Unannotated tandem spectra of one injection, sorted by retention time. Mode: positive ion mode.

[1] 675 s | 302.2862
```text
201.1625 | 100
132.1349 | 89
202.1556 | 45
285.2836 | 32
104.0981 | 29
183.1782 | 21
131.1330 | 20
246.3064 | 18
158.1903 | 13
173.1804 | 12
103.1288 | 11
176.1585 | 10
228.2765 | 9
150.1192 | 8
155.1439 | 5
141.1514 | 5
220.2293 | 4
219.2099 | 4
```

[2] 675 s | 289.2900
```text
106.1153 | 100
107.1209 | 5
```

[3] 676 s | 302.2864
```text
201.1332 | 100
132.1029 | 91
202.1360 | 43
104.1132 | 33
285.2427 | 32
183.1334 | 22
131.0855 | 20
246.2580 | 18
158.1538 | 13
173.1508 | 12
103.1098 | 12
228.2485 | 9
176.1651 | 9
150.1032 | 7
220.1805 | 5
155.1404 | 5
```

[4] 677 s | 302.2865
```text
201.1642 | 100
132.1154 | 90
202.1248 | 45
104.1063 | 32
285.2716 | 28
183.1539 | 24
131.1027 | 22
246.2788 | 19
158.1652 | 13
103.1391 | 12
228.2487 | 11
176.1538 | 9
150.1091 | 7
220.2029 | 5
141.1100 | 5
155.1534 | 5
```

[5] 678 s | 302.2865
```text
201.1564 | 100
132.1059 | 93
202.1393 | 44
104.0914 | 33
131.1152 | 25
183.1342 | 23
285.2363 | 20
246.2847 | 17
173.1569 | 15
158.1499 | 14
103.1169 | 13
176.1531 | 10
228.2102 | 9
150.0893 | 8
141.1196 | 4
220.1860 | 4
159.1422 | 4
```

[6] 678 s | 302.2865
```text
132.1224 | 100
201.1668 | 99
202.1549 | 44
104.1131 | 35
131.1307 | 25
183.1857 | 22
285.2764 | 17
246.2990 | 17
158.1619 | 16
103.0844 | 14
173.1658 | 14
176.1513 | 11
228.2169 | 9
150.0916 | 8
155.1364 | 4
141.1576 | 4
220.1675 | 4
219.1487 | 4
```

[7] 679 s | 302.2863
```text
132.0967 | 100
201.1668 | 91
202.1681 | 43
104.1174 | 36
131.1154 | 27
183.1541 | 21
158.1528 | 16
103.1115 | 15
246.2507 | 14
173.1123 | 12
285.2632 | 11
228.2495 | 10
150.0891 | 9
284.3338 | 5
220.1830 | 5
141.1397 | 4
155.1449 | 4
159.1089 | 4
```

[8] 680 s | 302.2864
```text
132.1347 | 100
201.2056 | 77
202.1680 | 39
104.1281 | 37
131.1333 | 26
183.1512 | 17
158.1816 | 16
246.2971 | 13
176.1769 | 12
173.1590 | 11
228.2222 | 8
150.1367 | 8
285.2929 | 7
```

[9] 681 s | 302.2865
```text
132.1086 | 100
201.1662 | 70
104.0965 | 38
202.1428 | 34
131.1311 | 28
158.1662 | 18
183.1569 | 18
103.0973 | 16
176.1696 | 13
246.2646 | 12
173.1048 | 11
150.1320 | 8
228.2509 | 7
90.0972 | 4
```

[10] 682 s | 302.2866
```text
132.1105 | 100
201.1510 | 77
202.1510 | 35
104.0998 | 34
131.1117 | 28
183.1830 | 21
158.1458 | 18
176.1045 | 14
284.3272 | 14
103.1154 | 13
246.3011 | 13
173.1456 | 10
150.1330 | 10
228.2428 | 7
258.2674 | 5
155.1257 | 4
```

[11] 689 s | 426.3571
```text
367.3925 | 100
265.3270 | 56
283.2557 | 40
247.2999 | 39
297.3143 | 35
269.2500 | 34
311.3315 | 29
255.2212 | 28
241.1845 | 18
157.0551 | 13
167.1599 | 10
227.1871 | 10
325.3443 | 10
149.1410 | 10
195.1732 | 10
181.1638 | 10
177.1672 | 9
135.1380 | 9
```

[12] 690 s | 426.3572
```text
367.4016 | 100
265.3148 | 57
283.2740 | 47
297.3380 | 37
269.2444 | 34
311.3742 | 33
255.2588 | 31
241.2294 | 18
157.0946 | 16
325.3561 | 12
181.1901 | 12
149.1770 | 12
227.1796 | 11
177.1923 | 11
163.1733 | 10
195.2280 | 10
135.1637 | 8
191.1722 | 8
```

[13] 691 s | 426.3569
```text
367.3976 | 100
283.2788 | 41
297.2946 | 38
247.3134 | 37
269.2755 | 32
311.3445 | 29
255.2330 | 28
241.2385 | 19
157.0724 | 14
325.3338 | 11
177.1938 | 10
227.2045 | 10
195.1798 | 10
149.1758 | 10
181.1302 | 10
163.1544 | 8
167.1849 | 8
135.1709 | 8
```

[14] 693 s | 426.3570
```text
367.4000 | 100
283.3231 | 41
297.3416 | 37
269.2730 | 33
311.3583 | 31
255.2438 | 28
241.2728 | 16
227.2306 | 13
157.0860 | 12
163.2011 | 10
325.3593 | 10
177.2158 | 10
149.1721 | 10
181.1794 | 10
195.1893 | 9
135.1573 | 8
209.2327 | 8
191.2131 | 7
```

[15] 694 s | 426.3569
```text
367.3634 | 100
265.3258 | 54
283.2859 | 37
247.2951 | 34
269.2454 | 31
311.3302 | 29
297.3092 | 29
255.2308 | 25
241.2253 | 16
157.0806 | 12
227.1779 | 11
325.3410 | 10
163.1623 | 9
149.1632 | 9
177.2083 | 9
181.1761 | 8
195.1581 | 8
167.1906 | 7
```

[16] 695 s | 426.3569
```text
367.3719 | 100
283.3156 | 37
297.3479 | 30
269.2812 | 28
311.3623 | 26
255.2824 | 25
241.2464 | 16
157.1121 | 12
227.2069 | 11
325.3803 | 10
181.2227 | 9
163.1838 | 8
195.2020 | 8
167.1767 | 7
209.2130 | 7
135.1694 | 7
144.1570 | 6
139.1615 | 5
```

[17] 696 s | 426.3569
```text
367.3848 | 100
283.3102 | 35
297.3032 | 31
269.2439 | 30
311.3359 | 24
255.2193 | 23
241.2311 | 14
157.1005 | 12
227.1765 | 10
149.1715 | 9
163.1709 | 9
325.3288 | 8
177.1982 | 8
195.2250 | 8
167.1578 | 7
135.1598 | 7
181.1922 | 7
209.2305 | 6
```

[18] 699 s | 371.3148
```text
259.2509 | 100
129.1029 | 49
147.0965 | 36
241.1865 | 35
111.1089 | 14
311.1258 | 13
339.1828 | 10
```

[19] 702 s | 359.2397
```text
299.0825 | 100
341.3501 | 90
327.3064 | 66
313.2708 | 28
185.1027 | 28
315.2690 | 24
303.3773 | 15
247.1387 | 9
331.2970 | 8
312.3378 | 8
343.2156 | 7
329.2843 | 7
326.3033 | 7
285.3330 | 7
297.3185 | 6
323.3885 | 6
295.2822 | 6
328.2816 | 6
```

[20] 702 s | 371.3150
```text
259.2436 | 100
129.1029 | 52
147.0757 | 39
241.2198 | 36
311.1131 | 18
111.1175 | 16
339.1884 | 11
353.3679 | 4
```

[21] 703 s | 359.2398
```text
299.1218 | 100
341.3413 | 86
327.3932 | 47
185.1638 | 29
303.3056 | 23
331.1430 | 18
313.2653 | 17
343.1251 | 15
315.3614 | 15
314.3262 | 10
329.3613 | 9
285.1659 | 8
326.7791 | 6
167.1599 | 6
273.2115 | 5
323.3513 | 5
339.3614 | 5
275.2615 | 5
```

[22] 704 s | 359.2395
```text
341.3286 | 100
299.0680 | 82
327.2284 | 63
185.1747 | 33
313.3565 | 25
315.1647 | 23
303.3316 | 18
285.0743 | 11
312.6937 | 11
331.2395 | 11
167.1496 | 8
328.2931 | 7
247.1924 | 7
316.3450 | 6
289.2165 | 6
343.1630 | 5
323.3338 | 5
```

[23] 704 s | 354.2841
```text
103.1100 | 100
175.1109 | 91
337.3490 | 21
```

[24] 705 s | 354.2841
```text
103.1071 | 100
175.0937 | 87
337.1732 | 25
```

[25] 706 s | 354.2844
```text
175.1339 | 100
337.2274 | 29
```

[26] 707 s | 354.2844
```text
103.1246 | 100
175.1141 | 88
337.3318 | 20
```

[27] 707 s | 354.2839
```text
103.1173 | 100
175.1007 | 89
337.3171 | 21
```

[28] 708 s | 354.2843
```text
103.0970 | 100
175.1018 | 90
337.3571 | 21
336.7013 | 6
```

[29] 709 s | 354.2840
```text
103.1062 | 100
175.1278 | 88
337.3238 | 19
336.7077 | 6
```

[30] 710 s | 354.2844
```text
103.0815 | 100
175.0474 | 85
337.3048 | 20
```

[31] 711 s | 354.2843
```text
103.1020 | 100
175.0973 | 89
337.3130 | 21
```

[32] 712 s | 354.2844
```text
103.1303 | 100
175.1318 | 85
337.3302 | 21
```

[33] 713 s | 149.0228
```text
121.0603 | 100
116.9749 | 99
119.1001 | 15
131.0156 | 11
121.9948 | 6
85.0161 | 4
```

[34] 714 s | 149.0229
```text
117.0073 | 100
121.0276 | 97
119.0728 | 24
93.0814 | 20
107.1086 | 19
122.0998 | 11
```

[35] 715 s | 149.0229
```text
121.0837 | 100
116.9892 | 100
119.0276 | 28
93.1257 | 17
131.1697 | 9
107.1466 | 9
85.0348 | 5
122.0421 | 5
```

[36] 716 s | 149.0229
```text
117.0274 | 100
121.0829 | 84
107.1185 | 16
119.0612 | 14
122.1476 | 7
```

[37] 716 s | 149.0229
```text
117.0400 | 100
121.0895 | 89
119.0634 | 21
131.0986 | 8
85.0795 | 5
105.0694 | 5
140.1171 | 4
122.1559 | 4
```

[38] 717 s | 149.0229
```text
117.1111 | 100
121.0347 | 98
119.0846 | 25
122.1628 | 8
85.0795 | 6
```

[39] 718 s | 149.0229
```text
121.0507 | 100
116.9902 | 99
119.0112 | 30
93.1173 | 21
107.1447 | 19
131.1324 | 10
145.0506 | 5
```

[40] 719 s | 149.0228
```text
116.9781 | 100
121.0383 | 84
118.9887 | 20
107.1297 | 18
122.0723 | 5
131.0688 | 5
```

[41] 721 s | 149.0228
```text
116.9698 | 100
121.0773 | 92
119.0037 | 32
131.1177 | 9
135.1384 | 7
```

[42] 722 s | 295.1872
```text
232.9236 | 100
277.3201 | 70
183.0446 | 31
263.2763 | 23
265.0652 | 11
251.1428 | 7
264.1832 | 7
259.2918 | 6
267.2377 | 5
249.2624 | 5
280.2088 | 5
218.9464 | 4
```

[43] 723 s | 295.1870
```text
232.9001 | 100
277.2770 | 76
183.0788 | 57
263.2913 | 23
265.1701 | 14
251.1510 | 11
267.2413 | 7
218.9868 | 7
249.3000 | 7
262.3283 | 6
280.3497 | 6
238.2373 | 5
233.8733 | 5
252.2243 | 4
278.3404 | 4
```

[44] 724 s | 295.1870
```text
232.8842 | 100
183.0684 | 88
277.3385 | 62
263.1327 | 21
265.1075 | 14
251.1867 | 9
259.3121 | 7
218.9842 | 6
267.2879 | 5
252.2910 | 5
```

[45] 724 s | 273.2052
```text
161.0565 | 100
143.0879 | 78
241.1799 | 19
129.0704 | 8
255.2771 | 6
111.0804 | 4
227.1315 | 4
```

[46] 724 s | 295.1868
```text
183.0510 | 100
232.8981 | 95
277.2914 | 54
263.3036 | 12
250.8898 | 9
265.2191 | 8
280.2054 | 7
252.1068 | 7
238.2527 | 5
259.2644 | 5
249.2462 | 5
264.1943 | 5
254.2648 | 4
218.9782 | 4
267.1679 | 4
```

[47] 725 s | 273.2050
```text
161.0590 | 100
143.0438 | 77
241.1149 | 19
129.0490 | 6
111.0783 | 5
```

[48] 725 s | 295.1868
```text
183.0715 | 100
232.8855 | 63
277.2797 | 33
263.1428 | 12
265.1455 | 10
233.8285 | 6
264.2189 | 5
267.0515 | 5
278.3404 | 5
253.2827 | 5
```

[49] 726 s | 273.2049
```text
161.0221 | 100
143.0936 | 69
241.1650 | 12
129.0549 | 6
```

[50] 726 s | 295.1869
```text
183.0583 | 100
232.9317 | 78
277.3324 | 43
263.1739 | 14
237.2494 | 6
233.9404 | 6
251.0412 | 6
253.2714 | 6
250.2216 | 6
265.2503 | 5
267.2053 | 5
```

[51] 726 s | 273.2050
```text
161.0680 | 100
143.0754 | 75
241.1823 | 20
129.1451 | 7
```

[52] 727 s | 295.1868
```text
183.0472 | 100
232.8682 | 92
277.2597 | 36
263.3320 | 14
265.1471 | 10
233.9930 | 9
251.1485 | 8
219.0456 | 6
264.2791 | 5
223.2076 | 4
```

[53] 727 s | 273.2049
```text
161.0995 | 100
143.0724 | 78
241.1436 | 16
129.0415 | 5
111.1189 | 4
```

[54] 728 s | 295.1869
```text
183.0767 | 100
232.8691 | 82
277.2563 | 28
264.9765 | 13
263.2953 | 12
251.1015 | 9
233.8948 | 5
267.2070 | 5
218.9471 | 5
238.2229 | 5
259.0098 | 4
```

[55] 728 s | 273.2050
```text
161.0779 | 100
143.1397 | 79
241.1625 | 15
129.1021 | 8
```

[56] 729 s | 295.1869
```text
232.8532 | 100
183.0280 | 98
277.3327 | 35
263.1695 | 21
265.1498 | 13
233.8755 | 9
253.2168 | 8
264.2882 | 7
251.2082 | 6
278.3042 | 5
218.9824 | 5
267.2669 | 5
225.1277 | 5
266.1788 | 4
```

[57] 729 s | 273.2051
```text
161.0886 | 100
143.0692 | 72
241.1849 | 15
```

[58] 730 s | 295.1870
```text
232.9130 | 100
183.0452 | 89
277.3291 | 26
263.3176 | 22
251.1310 | 10
265.1307 | 8
171.0812 | 5
254.1450 | 4
233.8741 | 4
225.1744 | 4
235.1363 | 4
```

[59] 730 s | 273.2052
```text
161.0691 | 100
143.0665 | 83
241.1497 | 16
129.0116 | 8
111.0519 | 4
```

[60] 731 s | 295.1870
```text
232.9334 | 100
183.0789 | 86
277.2811 | 18
263.3146 | 13
251.0506 | 11
234.1220 | 9
265.1626 | 7
267.1902 | 6
218.9983 | 4
```

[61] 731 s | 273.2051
```text
161.0716 | 100
143.0693 | 76
241.1433 | 15
```

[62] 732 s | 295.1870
```text
232.9266 | 100
183.0574 | 80
277.3462 | 23
263.2923 | 15
265.1171 | 8
267.2890 | 8
251.0397 | 8
264.2604 | 6
259.2391 | 5
```

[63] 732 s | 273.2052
```text
161.0578 | 100
143.0805 | 77
241.2122 | 14
129.1462 | 7
```

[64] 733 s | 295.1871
```text
232.8921 | 100
183.0431 | 62
277.2554 | 20
250.8652 | 9
265.0556 | 8
233.9962 | 7
252.2317 | 5
```

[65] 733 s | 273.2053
```text
161.1196 | 100
143.1360 | 78
241.2593 | 16
129.1213 | 6
111.1181 | 4
228.2667 | 4
```

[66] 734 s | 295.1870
```text
232.8736 | 100
183.0502 | 64
277.2831 | 17
251.0100 | 8
265.2527 | 6
233.8900 | 6
279.2274 | 5
218.9489 | 4
```

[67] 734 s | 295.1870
```text
232.9018 | 100
183.0192 | 38
263.2216 | 10
265.1590 | 9
264.2424 | 6
234.0027 | 5
250.7498 | 5
```

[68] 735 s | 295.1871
```text
232.8736 | 100
183.0509 | 40
277.3264 | 23
263.2732 | 11
265.1773 | 10
250.9967 | 7
250.2250 | 5
267.1909 | 5
280.2305 | 4
233.9030 | 4
253.2255 | 4
218.8852 | 4
262.1919 | 4
```

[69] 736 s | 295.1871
```text
232.9392 | 100
183.0460 | 31
265.1841 | 12
263.2947 | 11
251.1684 | 8
233.9354 | 5
267.2107 | 5
252.1840 | 5
218.9372 | 4
```

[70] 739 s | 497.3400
```text
478.6728 | 100
479.5305 | 59
```

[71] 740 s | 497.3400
```text
478.6706 | 100
479.5721 | 59
```

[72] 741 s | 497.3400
```text
478.6796 | 100
479.4305 | 27
```

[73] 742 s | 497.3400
```text
478.6921 | 100
185.1487 | 4
```

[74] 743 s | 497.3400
```text
478.6728 | 100
479.3943 | 27
```

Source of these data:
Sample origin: Homo sapiens
Mass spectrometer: LTQ Orbitrap Velos (Thermo Scientific)
Study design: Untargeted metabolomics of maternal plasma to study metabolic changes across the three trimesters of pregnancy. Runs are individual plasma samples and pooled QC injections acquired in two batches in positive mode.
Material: maternal plasma
Data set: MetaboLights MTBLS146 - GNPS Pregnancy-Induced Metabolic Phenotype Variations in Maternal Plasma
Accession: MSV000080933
